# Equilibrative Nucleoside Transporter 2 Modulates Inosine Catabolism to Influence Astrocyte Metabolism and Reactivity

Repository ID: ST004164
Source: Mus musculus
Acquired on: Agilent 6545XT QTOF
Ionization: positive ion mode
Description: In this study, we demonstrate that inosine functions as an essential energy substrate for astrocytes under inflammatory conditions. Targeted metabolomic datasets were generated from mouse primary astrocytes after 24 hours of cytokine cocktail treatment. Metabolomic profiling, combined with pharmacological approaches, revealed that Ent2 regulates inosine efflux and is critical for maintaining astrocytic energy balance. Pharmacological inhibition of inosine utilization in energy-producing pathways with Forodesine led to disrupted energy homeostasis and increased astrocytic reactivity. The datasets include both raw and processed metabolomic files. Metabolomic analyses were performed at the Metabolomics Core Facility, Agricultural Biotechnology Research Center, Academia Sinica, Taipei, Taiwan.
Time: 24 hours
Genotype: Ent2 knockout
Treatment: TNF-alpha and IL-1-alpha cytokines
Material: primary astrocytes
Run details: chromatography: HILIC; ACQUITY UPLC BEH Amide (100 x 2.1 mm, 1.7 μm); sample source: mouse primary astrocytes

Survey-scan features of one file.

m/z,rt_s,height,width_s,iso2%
332.146,256,4.0e2,3,-
276.144,256,3.9e2,4,-
116.107,256,3.8e2,9,-
95.060,257,4.8e2,20,-
108.080,257,3.8e2,10,-
157.169,257,3.4e2,5,-
298.813,258,9.6e2,15,-
111.078,258,3.4e2,4,-
113.115,258,8.6e2,42,-
314.787,258,4.8e2,19,-
436.724,259,6.7e2,15,-
130.142,259,1.4e3,61,-
405.208,259,1.2e3,6,-
322.107,259,7.8e2,4,-
176.037,259,5.8e2,3,-
476.716,259,3.2e2,11,-
140.126,260,3.8e2,23,-
300.812,260,3.5e2,7,-
365.112,260,3.2e2,3,-
222.113,261,4.0e2,11,-
438.722,261,2.9e2,4,-
588.188,262,3.8e2,5,-
422.749,262,2.9e2,8,-
370.752,262,4.9e2,13,-
322.831,263,4.6e2,13,-
288.118,263,2.9e2,3,-
404.776,264,5.1e2,19,-
100.040,264,3.8e2,2,-
266.865,264,2.6e2,3,-
381.079,264,7.1e2,5,-
172.181,266,9.9e2,72,-
165.054,266,4.3e2,19,-
122.097,266,3.6e2,5,-
75.092,267,3.1e2,8,-
108.080,267,2.7e2,4,-
125.071,267,4.1e2,57,-
169.133,267,3.8e2,3,-
143.154,268,6.1e2,70,-
215.139,268,6.2e2,6,-
210.196,268,2.6e2,5,-
290.134,269,7.8e2,3,-
483.036,269,8.4e2,3,-
262.128,269,7.9e2,4,-
520.992,269,5.3e2,3,-
308.091,269,4.7e2,2,-
88.039,269,4.7e2,3,-
348.068,270,1.1e3,3,-
392.057,270,9.6e2,3,-
219.025,270,9.3e2,3,-
294.057,270,6.3e2,3,-
429.240,270,4.5e2,10,-
161.093,270,3.2e2,2,-
499.011,270,8.7e2,4,-
496.995,270,6.7e2,4,-
292.041,270,6.0e2,3,-
536.965,270,5.2e2,3,-
274.103,270,3.5e2,2,-
358.052,270,3.3e2,2,-
280.092,270,2.7e2,3,-
481.021,271,6.9e2,4,-
518.976,271,4.4e2,3,-
296.065,271,8.9e2,6,-
259.113,271,5.2e2,7,-
534.951,271,3.7e2,3,-
207.998,272,1.1e3,3,-
186.016,272,4.9e2,2,-
484.892,272,3.1e2,3,-
430.962,272,1.3e3,4,-
241.130,272,1.2e3,5,-
229.979,272,1.1e3,4,-
446.936,272,1.0e3,3,-
414.988,272,8.5e2,3,-
296.116,272,8.0e2,5,-
113.023,272,7.4e2,3,-
57.034,272,6.9e2,3,-
263.925,272,6.3e2,4,-
452.944,272,6.2e2,4,-
637.951,272,5.6e2,3,-
192.025,272,5.6e2,3,-
131.034,272,4.8e2,3,-
653.925,272,4.1e2,2,-
436.970,272,4.1e2,2,-
465.333,272,3.5e2,5,-
210.196,272,3.3e2,24,-
448.934,272,3.0e2,2,-
468.918,273,8.5e2,4,-
247.952,273,4.2e2,4,-
112.099,273,3.3e2,5,-
675.907,273,3.8e2,3,-
691.881,273,2.7e2,2,-
129.102,274,9.3e2,11,-
78.985,274,3.3e2,4,-
246.155,274,2.7e2,2,-
83.050,274,4.3e2,5,-
139.051,274,3.5e2,3,-
108.080,275,3.6e2,8,-
213.208,275,3.1e2,3,-
298.813,275,5.6e2,2,-
159.149,275,3.4e2,8,-
128.126,276,6.6e2,45,-
100.076,276,5.8e2,22,-
338.805,276,4.4e2,3,-
354.778,276,4.0e2,2,-
282.839,276,3.4e2,3,-
75.092,277,4.4e2,33,-
121.064,277,3.1e2,3,-
287.905,277,2.5e2,3,-
347.084,278,9.7e2,4,-
215.964,278,8.8e2,4,-
209.956,278,8.4e2,3,-
402.931,278,5.5e2,3,-
440.887,278,5.1e2,2,-
386.956,278,4.0e2,3,-
233.936,278,3.3e2,2,-
74.024,279,8.9e2,3,-
88.039,279,5.5e2,4,-
424.913,279,4.9e2,3,-
418.905,279,3.5e2,2,-
125.107,279,1.2e3,65,-
95.060,279,5.6e2,12,-
265.070,280,3.0e2,4,-
303.025,280,4.7e2,3,-
139.051,280,2.8e2,4,-
181.109,281,1.2e3,5,-
210.087,281,9.7e2,5,-
198.087,281,6.4e2,4,-
55.054,282,5.8e2,5,-
109.065,282,3.1e2,6,-
116.071,282,1.6e3,4,-
162.076,282,6.5e2,4,-
73.085,283,8.9e2,58,-
70.066,283,7.0e2,27,-
99.044,283,3.2e2,5,-
156.102,283,1.3e3,4,-
245.113,283,9.9e2,3,-
108.081,283,3.4e2,6,-
110.096,285,1.2e3,67,-
200.094,285,9.9e2,7,-
165.054,285,3.6e2,21,-
202.180,286,5.1e2,75,-
298.813,286,7.8e2,25,-
103.955,286,5.5e2,17,-
436.725,286,3.8e2,7,-
314.786,287,3.2e2,6,-
157.169,287,3.0e2,8,-
120.065,287,6.5e2,3,-
102.056,287,4.6e2,4,-
404.776,288,4.7e2,23,-
178.873,288,1.1e3,26,-
282.839,288,6.6e2,24,-
249.108,288,6.5e2,3,-
354.779,289,6.0e2,8,-
121.101,289,3.3e2,6,-
90.110,289,4.1e2,28,-
139.075,289,3.5e2,5,-
213.207,289,3.3e2,11,-
261.174,290,7.8e2,37,-
501.913,290,3.6e2,2,-
122.081,290,3.2e2,4,-
463.959,291,9.3e2,3,-
447.985,291,8.4e2,3,-
485.940,291,5.2e2,3,-
330.073,291,1.1e3,3,-
156.077,291,1.0e3,4,-
100.113,291,7.9e2,3,-
179.049,291,5.9e2,2,-
162.021,291,2.6e2,2,-
196.856,292,3.3e2,3,-
436.137,292,7.8e2,4,-
122.097,292,4.1e2,52,-
79.054,292,3.5e2,6,-
140.126,292,3.4e2,10,-
99.044,293,3.2e2,6,-
121.064,293,2.8e2,4,-
152.070,294,2.9e2,3,-
98.975,295,7.0e2,43,-
91.054,295,4.6e2,54,-
420.751,296,5.3e2,24,-
113.060,296,3.5e2,7,-
471.103,296,4.3e2,2,-
286.213,296,3.4e2,8,-
153.138,297,5.1e2,74,-
246.181,297,5.8e2,5,-
560.077,297,4.2e2,2,-
123.055,297,3.9e2,12,-
436.724,297,3.6e2,11,-
139.051,297,3.4e2,11,-
266.865,298,4.1e2,13,-
139.075,298,2.6e2,3,-
127.075,298,2.5e2,3,-
81.913,299,7.1e2,33,-
162.899,299,5.5e2,27,-
225.131,299,6.4e2,87,-
138.066,299,5.5e2,32,-
338.805,300,6.4e2,23,-
165.054,300,3.6e2,7,-
186.197,300,4.9e2,30,-
322.831,300,4.7e2,14,-
139.095,301,3.4e2,21,-
468.094,301,1.0e3,3,-
